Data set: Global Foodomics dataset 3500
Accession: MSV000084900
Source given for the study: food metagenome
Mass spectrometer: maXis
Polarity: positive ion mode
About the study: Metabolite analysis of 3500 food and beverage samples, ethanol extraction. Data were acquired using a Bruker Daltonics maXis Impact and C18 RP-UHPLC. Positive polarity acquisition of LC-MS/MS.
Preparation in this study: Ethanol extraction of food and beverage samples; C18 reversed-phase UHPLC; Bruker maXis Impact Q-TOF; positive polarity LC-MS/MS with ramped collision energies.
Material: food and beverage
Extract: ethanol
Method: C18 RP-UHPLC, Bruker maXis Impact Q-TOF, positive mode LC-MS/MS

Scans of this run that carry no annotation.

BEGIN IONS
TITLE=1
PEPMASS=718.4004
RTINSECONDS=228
147.073 12
169.129 31
185.160 20
197.123 19
213.154 15
226.113 10
244.123 100
245.125 14
310.204 12
354.204 13
425.241 11
504.233 17
514.269 21
514.771 14
524.305 20
612.327 19
612.828 15
621.355 7
END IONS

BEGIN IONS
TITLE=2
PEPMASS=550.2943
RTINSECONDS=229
70.064 17
84.079 17
86.094 20
102.053 20
129.099 48
136.072 20
175.115 24
183.108 34
183.145 16
201.118 100
202.121 15
226.149 22
228.130 14
229.113 22
244.087 17
263.132 28
455.215 14
515.317 20
END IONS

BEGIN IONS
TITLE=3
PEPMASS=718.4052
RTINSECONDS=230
147.074 16
169.131 33
185.162 19
197.125 16
213.155 15
226.115 13
244.125 100
245.126 13
310.206 11
342.160 10
354.207 14
425.243 12
504.236 14
514.272 16
514.773 10
524.309 18
612.332 13
612.831 11
END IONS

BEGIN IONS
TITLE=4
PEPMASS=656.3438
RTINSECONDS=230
136.073 100
137.076 13
169.131 27
181.094 54
183.146 17
197.124 18
211.140 21
258.103 13
275.098 15
279.129 38
280.131 24
292.124 61
421.164 26
446.266 13
544.269 29
582.324 48
583.327 14
653.323 14
END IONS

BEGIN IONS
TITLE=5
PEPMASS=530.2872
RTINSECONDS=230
70.064 9
116.068 15
120.077 15
129.099 10
141.099 5
143.115 9
157.130 6
169.095 11
171.110 10
217.129 100
218.133 15
245.123 61
246.127 10
263.135 26
268.161 12
316.161 5
360.185 28
361.189 6
END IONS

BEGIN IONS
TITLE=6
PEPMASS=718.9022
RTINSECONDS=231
169.131 39
185.163 24
197.126 21
213.157 16
226.116 13
245.110 100
246.113 13
310.209 12
354.210 17
425.246 16
505.223 12
514.768 20
515.270 12
524.313 27
525.315 7
612.827 20
613.329 16
621.365 8
END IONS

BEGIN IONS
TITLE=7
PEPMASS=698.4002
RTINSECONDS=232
101.070 8
183.147 15
211.142 15
226.116 36
258.106 13
339.199 17
355.157 48
356.161 8
357.172 8
454.225 28
468.239 47
469.242 11
539.311 13
567.307 37
568.307 12
585.317 31
586.321 11
698.399 100
END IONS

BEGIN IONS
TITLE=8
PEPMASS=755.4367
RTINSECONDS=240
198.125 11
226.121 58
227.123 7
355.164 79
356.167 13
357.177 6
426.239 10
454.234 50
455.236 12
525.271 21
526.274 6
568.303 9
585.329 100
586.332 32
596.344 8
624.340 29
625.342 11
755.436 17
END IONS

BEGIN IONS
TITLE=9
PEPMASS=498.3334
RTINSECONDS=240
70.066 3
86.098 4
127.088 42
155.083 100
156.085 10
183.151 7
185.167 3
231.172 4
240.173 21
241.176 3
268.168 29
269.170 5
339.242 8
367.237 6
END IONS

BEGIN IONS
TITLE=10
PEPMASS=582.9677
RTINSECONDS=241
70.066 18
110.072 34
129.103 20
147.078 19
169.135 23
183.151 33
211.146 73
226.157 27
260.163 25
263.141 100
264.145 17
266.163 19
324.231 52
326.174 14
395.207 15
437.316 16
470.301 28
526.249 15
END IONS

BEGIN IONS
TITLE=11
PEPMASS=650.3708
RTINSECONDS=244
70.066 3
120.081 4
129.103 9
133.061 5
213.088 11
226.119 15
230.114 100
231.117 11
256.167 4
292.166 6
329.184 4
339.204 10
391.236 6
468.247 18
469.249 4
581.332 9
582.333 3
END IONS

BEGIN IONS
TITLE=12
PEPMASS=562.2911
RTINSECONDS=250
70.065 14
120.080 28
129.101 14
166.085 10
169.133 11
181.096 8
197.127 8
209.091 7
217.132 12
226.154 28
245.126 8
263.137 100
264.140 17
326.169 14
373.221 14
389.215 12
536.283 25
537.287 8
END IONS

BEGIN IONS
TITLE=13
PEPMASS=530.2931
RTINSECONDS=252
70.065 6
120.080 8
127.085 34
155.080 55
156.084 5
183.149 3
217.133 4
229.153 100
230.154 13
245.127 3
274.152 3
284.137 7
302.146 5
376.220 5
END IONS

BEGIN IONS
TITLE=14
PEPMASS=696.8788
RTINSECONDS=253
120.080 18
169.132 17
197.127 11
199.107 13
217.132 32
223.106 13
227.101 58
245.126 45
326.168 56
374.168 100
375.172 18
445.241 36
473.236 61
474.238 15
548.268 21
568.330 11
620.304 13
695.334 85
END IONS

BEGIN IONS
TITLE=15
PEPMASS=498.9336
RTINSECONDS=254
70.065 7
120.080 100
121.083 10
129.101 28
141.101 15
169.096 16
186.122 15
199.106 14
217.131 31
219.147 46
220.150 7
227.100 26
245.126 11
247.142 18
258.142 8
326.168 12
461.267 11
467.251 9
END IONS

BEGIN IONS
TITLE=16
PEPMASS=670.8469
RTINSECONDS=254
136.075 21
173.127 61
201.121 100
202.124 13
217.131 20
235.142 11
245.125 14
270.117 33
300.189 61
337.220 14
365.215 10
439.725 10
480.252 11
502.271 13
521.255 14
537.272 12
634.324 71
635.328 25
END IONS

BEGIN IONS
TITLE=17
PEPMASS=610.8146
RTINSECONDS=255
70.065 19
120.080 55
129.100 16
166.085 10
169.095 10
169.132 10
199.107 10
217.132 78
218.133 11
219.147 33
226.153 37
227.100 14
245.125 31
247.141 18
263.136 100
264.140 17
326.168 22
389.214 20
END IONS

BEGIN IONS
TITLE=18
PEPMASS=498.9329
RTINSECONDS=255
70.065 7
120.080 100
121.082 10
129.101 30
141.100 14
169.096 14
186.122 14
199.106 15
217.131 28
219.147 43
220.149 8
227.100 24
245.126 12
247.141 15
258.142 8
326.168 10
461.267 9
467.253 9
END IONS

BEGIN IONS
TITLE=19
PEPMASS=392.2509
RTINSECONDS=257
86.096 17
120.079 100
121.083 10
233.163 21
234.165 3
245.183 5
END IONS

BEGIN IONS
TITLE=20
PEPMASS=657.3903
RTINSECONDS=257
171.148 6
197.127 4
199.142 13
263.137 38
264.139 6
360.188 100
361.191 22
459.256 4
END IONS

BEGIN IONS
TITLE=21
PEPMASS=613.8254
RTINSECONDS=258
136.074 23
155.080 12
156.076 35
173.127 72
201.122 100
202.124 11
217.132 19
235.142 9
245.126 13
252.132 9
300.189 43
337.221 29
365.215 22
366.212 20
382.705 10
423.231 17
520.283 89
521.286 25
END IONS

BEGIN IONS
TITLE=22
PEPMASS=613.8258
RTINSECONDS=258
136.074 24
155.080 15
156.076 41
173.127 83
183.147 11
201.121 100
202.125 11
217.132 22
235.142 9
245.126 13
252.132 10
300.189 38
337.220 31
365.215 25
366.212 21
423.231 18
520.283 86
521.286 25
END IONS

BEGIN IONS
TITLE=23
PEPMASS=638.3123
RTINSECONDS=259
120.079 21
166.085 14
199.106 29
201.122 15
217.132 43
227.101 100
228.103 12
245.126 53
265.152 16
326.168 50
374.168 95
375.171 23
445.241 26
473.235 41
474.238 12
491.246 44
492.248 12
638.313 72
END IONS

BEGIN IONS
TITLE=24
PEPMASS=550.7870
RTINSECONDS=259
70.065 11
133.060 8
136.074 33
155.080 26
183.147 21
213.085 15
217.131 20
230.111 100
231.114 13
235.142 23
240.168 8
245.126 17
252.132 15
263.136 12
337.220 40
338.223 10
365.215 27
399.198 10
END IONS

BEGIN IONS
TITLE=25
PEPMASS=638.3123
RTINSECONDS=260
120.079 24
166.085 14
199.106 30
201.121 14
217.131 40
227.100 100
228.103 12
229.115 10
245.126 48
265.152 14
326.168 42
374.168 81
375.171 19
445.240 21
473.235 34
474.238 10
491.245 35
638.312 54
END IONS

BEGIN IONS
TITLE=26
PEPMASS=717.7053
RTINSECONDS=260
120.079 45
159.111 35
266.122 52
295.138 40
323.168 60
363.174 60
392.190 100
410.200 52
419.716 74
420.217 32
558.284 35
567.289 40
616.823 66
617.325 48
628.288 39
640.359 46
682.344 64
682.846 48
END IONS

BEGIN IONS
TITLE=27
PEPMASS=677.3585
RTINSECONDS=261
116.069 12
120.079 44
141.101 10
169.095 30
213.121 10
217.131 92
218.134 15
219.146 41
245.126 100
246.129 16
247.141 38
263.136 32
316.162 26
318.177 18
360.188 79
361.192 18
415.230 13
431.225 28
END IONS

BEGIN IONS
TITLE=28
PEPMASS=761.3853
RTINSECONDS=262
120.079 33
159.111 35
269.104 41
295.138 36
323.169 57
380.168 51
392.189 100
397.162 39
410.199 46
485.235 51
485.736 30
640.360 50
673.334 48
682.344 44
682.844 34
747.863 42
748.363 38
759.327 28
END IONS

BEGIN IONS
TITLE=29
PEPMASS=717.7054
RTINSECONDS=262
120.079 47
159.111 36
266.122 47
295.137 43
323.168 67
363.173 59
392.189 100
395.226 33
410.199 47
419.716 67
420.217 38
607.817 34
616.823 63
617.324 51
628.288 41
640.359 45
682.344 57
682.844 49
END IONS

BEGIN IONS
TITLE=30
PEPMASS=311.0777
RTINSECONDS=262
92.049 17
108.043 37
127.049 4
141.051 4
154.060 12
155.067 9
156.009 40
156.075 100
157.078 6
173.057 8
218.021 8
230.078 5
245.101 13
311.078 20
END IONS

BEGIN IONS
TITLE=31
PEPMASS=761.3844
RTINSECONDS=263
120.080 32
159.111 30
269.104 38
295.137 37
323.169 52
380.167 42
392.189 100
397.162 37
410.200 42
485.234 44
485.735 30
632.811 25
640.359 45
673.335 44
682.344 44
682.844 38
747.862 44
748.363 37
END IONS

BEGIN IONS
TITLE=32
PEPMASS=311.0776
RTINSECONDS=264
92.048 23
93.051 3
108.043 37
110.062 3
127.048 5
141.052 4
154.060 8
155.067 8
156.009 33
156.075 100
157.014 3
157.078 7
173.056 10
218.021 8
230.077 5
245.100 12
246.104 3
311.077 11
END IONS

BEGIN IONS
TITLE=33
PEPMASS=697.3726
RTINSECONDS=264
70.065 20
120.079 65
129.101 23
136.074 100
155.080 18
183.148 21
191.117 33
219.110 27
226.115 38
227.101 44
229.151 20
249.158 59
263.136 20
277.151 26
326.165 20
491.241 24
695.308 69
695.807 40
END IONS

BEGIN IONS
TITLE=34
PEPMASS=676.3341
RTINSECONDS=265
70.065 8
104.052 10
120.079 11
129.101 6
166.085 10
181.096 8
201.104 8
209.090 7
217.132 14
226.153 24
229.098 9
245.126 9
263.136 100
264.139 17
326.168 9
376.165 16
389.214 10
676.334 9
END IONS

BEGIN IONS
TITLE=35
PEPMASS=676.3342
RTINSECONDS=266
70.065 10
104.052 10
120.079 12
129.101 7
166.084 11
181.095 9
201.104 9
209.089 8
217.131 16
226.153 25
229.098 8
245.126 11
263.136 100
264.140 17
326.169 11
376.166 17
389.215 10
676.332 8
END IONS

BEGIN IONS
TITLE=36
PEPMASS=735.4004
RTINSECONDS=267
116.069 11
136.074 28
185.163 21
213.158 34
217.131 69
218.134 10
245.126 100
246.129 15
261.121 21
263.136 40
360.189 98
361.191 22
376.220 13
408.188 19
473.271 11
523.250 39
524.253 12
735.399 12
END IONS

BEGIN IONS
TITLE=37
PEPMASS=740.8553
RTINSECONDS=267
166.084 9
167.081 6
185.090 12
209.090 6
217.131 24
226.153 22
233.093 23
245.126 14
261.088 10
263.136 100
264.140 18
326.168 7
389.214 8
610.815 11
611.315 8
633.333 7
714.375 15
715.378 5
END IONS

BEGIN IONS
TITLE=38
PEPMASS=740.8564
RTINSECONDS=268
70.065 7
166.085 9
167.081 7
185.091 14
209.090 6
217.132 25
226.153 25
233.094 23
245.126 14
261.089 11
263.137 100
264.140 16
326.169 8
389.216 10
610.816 8
611.318 6
633.334 7
714.377 13
END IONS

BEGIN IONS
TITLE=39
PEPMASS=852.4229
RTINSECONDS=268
120.080 23
295.138 29
323.169 58
392.190 97
395.226 27
410.201 50
491.257 33
516.723 36
526.267 26
621.789 42
622.291 32
640.361 100
641.364 33
670.272 27
673.332 22
769.366 30
818.900 39
819.400 35
END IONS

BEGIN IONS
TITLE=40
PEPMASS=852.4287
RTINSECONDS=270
120.080 28
159.112 26
295.140 35
323.171 59
392.192 100
395.228 32
410.202 57
491.260 29
516.726 43
526.269 28
621.794 47
622.295 34
640.365 95
641.368 35
670.277 31
769.369 28
818.904 41
819.405 35
END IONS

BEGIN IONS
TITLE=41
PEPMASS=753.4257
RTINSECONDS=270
169.133 100
195.074 22
197.128 60
212.101 36
229.154 82
230.113 65
240.098 35
258.108 71
310.213 22
338.133 28
355.161 21
409.207 21
437.204 28
624.875 74
625.375 42
744.420 39
744.924 35
753.425 40
END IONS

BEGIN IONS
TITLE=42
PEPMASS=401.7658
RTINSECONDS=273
70.066 12
86.098 9
110.072 56
138.067 8
166.063 19
178.135 18
183.150 17
211.146 11
223.157 67
224.160 9
229.157 20
234.125 15
251.152 100
252.154 15
261.136 8
279.147 6
364.238 23
376.201 14
END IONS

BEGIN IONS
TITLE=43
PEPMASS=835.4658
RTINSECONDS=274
136.077 76
169.135 27
181.098 48
197.130 21
229.156 69
258.110 16
264.136 11
275.104 20
292.132 100
293.134 14
310.215 13
421.175 65
422.177 18
624.883 39
625.381 26
625.884 11
730.381 13
835.465 70
END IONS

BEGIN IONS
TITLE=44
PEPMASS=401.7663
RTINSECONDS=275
70.066 14
110.072 42
138.067 7
166.063 32
178.136 15
183.151 11
211.147 7
223.157 45
229.157 34
233.142 11
234.126 25
251.152 100
252.155 17
261.137 16
279.147 10
364.238 40
365.239 8
376.201 21
END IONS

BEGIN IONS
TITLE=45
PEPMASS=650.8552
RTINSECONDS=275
136.077 10
155.083 12
173.130 26
183.151 18
201.125 37
213.088 11
217.135 9
230.115 100
231.118 13
245.131 9
252.135 8
300.196 25
337.227 30
338.230 8
365.221 25
399.206 8
594.330 11
609.343 9
END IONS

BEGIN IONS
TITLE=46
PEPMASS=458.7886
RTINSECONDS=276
70.066 19
110.072 69
183.151 9
200.141 12
223.158 19
229.157 85
230.160 12
233.142 20
251.152 24
261.137 14
279.147 8
330.159 9
347.186 40
348.181 13
365.197 100
366.199 21
374.223 8
392.232 8
END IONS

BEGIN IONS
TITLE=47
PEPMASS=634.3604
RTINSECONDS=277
86.097 8
119.050 3
136.077 100
137.080 10
175.121 13
193.099 5
221.094 6
243.136 3
249.162 53
250.164 9
258.112 4
277.157 18
278.160 3
334.180 18
335.183 3
371.196 4
401.290 4
529.349 8
END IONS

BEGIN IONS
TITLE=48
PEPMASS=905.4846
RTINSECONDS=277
217.136 14
227.105 31
245.131 16
265.157 7
268.168 14
326.174 37
387.242 6
415.239 7
471.228 15
491.255 100
492.258 28
570.298 16
735.378 70
736.381 33
737.383 8
740.404 15
741.407 7
905.484 46
END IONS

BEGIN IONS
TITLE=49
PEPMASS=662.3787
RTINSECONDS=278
197.131 6
199.110 6
245.116 100
246.119 12
296.200 7
297.190 8
298.180 20
342.184 13
355.165 6
369.253 6
397.249 25
398.252 6
427.275 6
455.270 13
496.317 27
497.322 7
583.329 21
584.332 8
END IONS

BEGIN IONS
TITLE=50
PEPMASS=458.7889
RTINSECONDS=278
70.066 27
110.072 98
136.079 12
197.131 10
200.143 14
223.158 25
229.157 100
230.158 18
233.142 27
251.154 25
261.137 27
279.152 11
298.177 17
347.186 42
348.177 10
365.197 90
366.200 25
397.251 12
END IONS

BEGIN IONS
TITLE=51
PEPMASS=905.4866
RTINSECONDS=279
217.135 15
227.105 34
245.130 20
265.158 7
268.168 17
326.175 37
415.237 7
471.228 16
473.245 6
491.255 100
492.258 31
570.299 15
735.379 64
736.381 27
737.382 8
740.405 13
741.408 7
905.483 34
END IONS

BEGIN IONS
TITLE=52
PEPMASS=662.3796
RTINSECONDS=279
70.067 7
197.130 9
199.110 9
245.116 100
246.119 13
296.201 8
297.191 6
298.179 22
342.186 15
355.167 7
369.254 6
397.249 26
427.274 7
455.270 12
496.318 25
497.321 7
583.330 19
584.334 8
END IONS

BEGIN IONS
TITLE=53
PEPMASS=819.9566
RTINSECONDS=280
136.077 5
147.077 17
213.161 5
226.121 4
227.105 6
244.131 100
245.133 17
281.126 4
299.138 4
337.227 7
365.222 9
609.344 4
655.346 3
736.407 8
736.907 5
776.435 4
END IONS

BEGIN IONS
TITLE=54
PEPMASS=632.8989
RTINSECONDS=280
86.098 42
150.060 64
171.149 62
183.151 83
185.166 100
199.109 56
199.147 32
211.147 51
227.104 80
245.131 48
342.186 45
342.244 46
455.269 42
456.271 35
475.227 34
583.329 93
584.330 76
585.332 46
END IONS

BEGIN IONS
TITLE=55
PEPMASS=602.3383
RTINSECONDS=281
86.098 26
101.072 20
120.082 100
121.085 10
132.103 10
191.120 8
233.168 16
245.189 29
272.139 17
293.166 30
307.164 14
371.194 46
371.696 22
403.181 49
404.183 11
406.713 33
407.214 16
585.324 26
END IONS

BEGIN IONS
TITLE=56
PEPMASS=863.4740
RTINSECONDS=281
147.078 13
201.126 9
227.105 3
244.132 100
245.134 15
281.128 3
299.138 4
300.196 13
337.228 5
365.223 8
463.262 4
609.346 5
655.347 4
776.439 4
END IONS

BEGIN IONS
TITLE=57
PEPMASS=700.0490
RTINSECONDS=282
120.083 100
121.086 10
129.104 16
169.098 13
183.153 13
199.112 10
217.136 31
227.105 21
244.097 9
245.131 16
267.152 73
268.156 13
295.147 55
296.150 12
326.175 19
394.216 13
694.882 19
695.383 13
END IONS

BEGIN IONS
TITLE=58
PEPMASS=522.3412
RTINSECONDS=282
86.098 13
110.073 11
130.051 61
147.078 74
166.063 21
183.152 31
211.147 47
223.158 21
234.127 21
251.154 100
252.157 16
260.164 22
308.202 10
324.233 15
364.239 73
365.242 18
376.203 28
421.286 12
END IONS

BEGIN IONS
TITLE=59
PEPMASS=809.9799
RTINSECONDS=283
169.136 100
183.151 35
197.131 70
230.116 85
240.101 46
258.112 94
310.216 37
338.139 35
342.243 76
409.213 35
437.210 41
681.427 98
681.929 77
682.430 36
800.974 60
801.476 65
801.976 38
809.979 100
END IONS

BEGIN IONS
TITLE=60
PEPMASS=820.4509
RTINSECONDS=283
70.067 3
136.077 9
185.167 4
212.106 4
213.163 7
245.117 100
246.120 13
281.128 6
299.139 8
337.228 9
365.224 10
376.226 3
394.216 3
412.226 3
609.346 6
610.350 3
656.334 3
END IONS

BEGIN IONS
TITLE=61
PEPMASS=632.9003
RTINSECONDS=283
70.066 6
86.097 4
110.073 11
183.152 7
187.110 32
215.107 11
229.158 100
230.161 15
231.173 6
244.095 5
251.153 8
344.151 8
458.196 9
461.279 11
461.778 5
494.243 5
571.281 9
607.324 5
END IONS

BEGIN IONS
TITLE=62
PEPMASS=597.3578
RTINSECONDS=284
86.098 26
101.072 24
116.073 66
120.083 25
197.131 20
199.110 22
226.122 50
227.106 53
296.202 26
297.192 29
298.181 75
342.186 51
397.250 93
455.272 39
496.320 100
497.322 28
583.332 29
593.371 27
END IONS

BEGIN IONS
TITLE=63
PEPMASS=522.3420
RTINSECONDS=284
86.098 15
110.073 12
130.052 57
147.079 64
166.064 22
183.152 36
211.147 46
223.159 22
234.128 22
251.154 100
252.157 15
260.164 22
308.202 11
324.233 14
364.240 82
365.242 18
376.203 30
421.287 14
END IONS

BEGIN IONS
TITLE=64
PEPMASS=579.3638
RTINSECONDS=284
86.098 12
110.073 23
130.052 45
147.078 82
183.152 21
211.147 22
223.159 10
251.154 16
260.164 33
347.189 21
365.199 100
366.202 20
393.243 20
393.744 11
450.288 9
478.284 58
479.288 15
575.339 12
END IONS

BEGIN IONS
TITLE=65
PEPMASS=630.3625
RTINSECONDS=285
70.067 7
110.073 10
142.089 3
183.153 5
187.111 32
215.107 11
223.159 4
229.158 100
230.161 14
244.095 4
251.153 8
344.152 6
365.201 4
458.195 10
461.294 3
494.243 6
571.281 6
607.331 5
END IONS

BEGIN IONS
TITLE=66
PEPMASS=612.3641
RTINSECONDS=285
120.082 21
171.152 75
199.111 40
199.147 100
217.136 16
227.107 53
229.122 24
245.132 24
298.217 14
342.186 37
344.187 80
427.277 20
455.273 45
456.274 16
472.300 17
555.336 14
583.332 69
584.338 24
END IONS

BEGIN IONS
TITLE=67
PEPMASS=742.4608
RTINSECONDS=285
127.089 22
155.084 50
183.151 94
199.111 22
211.148 100
231.175 29
280.168 32
284.143 25
302.155 29
324.233 46
342.244 38
399.209 37
441.315 95
442.320 30
484.296 26
512.295 32
625.380 35
742.463 58
END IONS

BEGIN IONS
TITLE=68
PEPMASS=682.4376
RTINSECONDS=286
86.098 57
183.152 45
185.168 100
211.147 46
213.163 51
231.174 90
404.734 41
405.236 20
441.314 28
448.287 20
461.276 30
461.777 20
462.283 38
510.812 82
511.313 55
567.354 47
567.855 37
623.897 19
END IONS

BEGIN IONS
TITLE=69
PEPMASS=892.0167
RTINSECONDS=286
136.078 49
169.137 18
181.100 34
197.132 16
211.148 16
258.113 12
275.108 16
292.134 90
293.138 14
342.245 41
421.179 67
422.182 14
617.303 14
681.430 33
681.931 25
682.434 13
730.389 19
892.017 100
END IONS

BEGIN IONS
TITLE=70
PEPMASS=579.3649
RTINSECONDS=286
86.098 18
110.073 29
130.052 35
147.079 51
183.152 24
211.148 25
223.160 11
251.155 20
260.165 21
261.149 22
347.190 23
365.200 100
366.202 22
393.243 28
450.290 12
478.285 60
479.289 17
575.338 14
END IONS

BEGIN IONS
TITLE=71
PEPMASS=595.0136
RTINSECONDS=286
70.066 16
86.098 18
120.083 9
132.104 17
136.078 100
137.080 8
155.084 9
169.136 29
181.100 46
183.152 23
197.130 18
211.147 11
258.113 12
275.106 15
292.135 53
293.138 8
342.245 8
421.179 27
END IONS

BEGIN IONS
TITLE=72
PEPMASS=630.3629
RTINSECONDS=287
70.067 17
86.098 10
110.073 11
136.077 16
169.138 7
183.152 6
187.111 25
197.132 7
199.184 11
215.107 10
229.158 100
230.161 12
244.098 9
251.153 13
292.134 6
344.150 7
494.238 7
571.286 7
END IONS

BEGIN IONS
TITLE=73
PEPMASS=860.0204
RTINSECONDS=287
169.137 37
197.132 29
230.118 41
231.175 24
240.102 20
258.113 51
437.212 24
441.315 25
567.325 18
615.883 31
616.384 21
730.965 46
731.468 36
731.969 17
850.514 40
851.015 38
851.516 21
860.021 100
END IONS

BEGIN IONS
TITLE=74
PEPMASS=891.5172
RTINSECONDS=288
136.078 67
169.137 21
181.101 45
183.153 23
197.133 20
211.149 23
258.113 14
264.138 13
275.108 18
292.135 100
293.138 15
342.246 48
421.179 63
422.182 21
681.430 28
681.931 25
730.388 20
891.517 69
END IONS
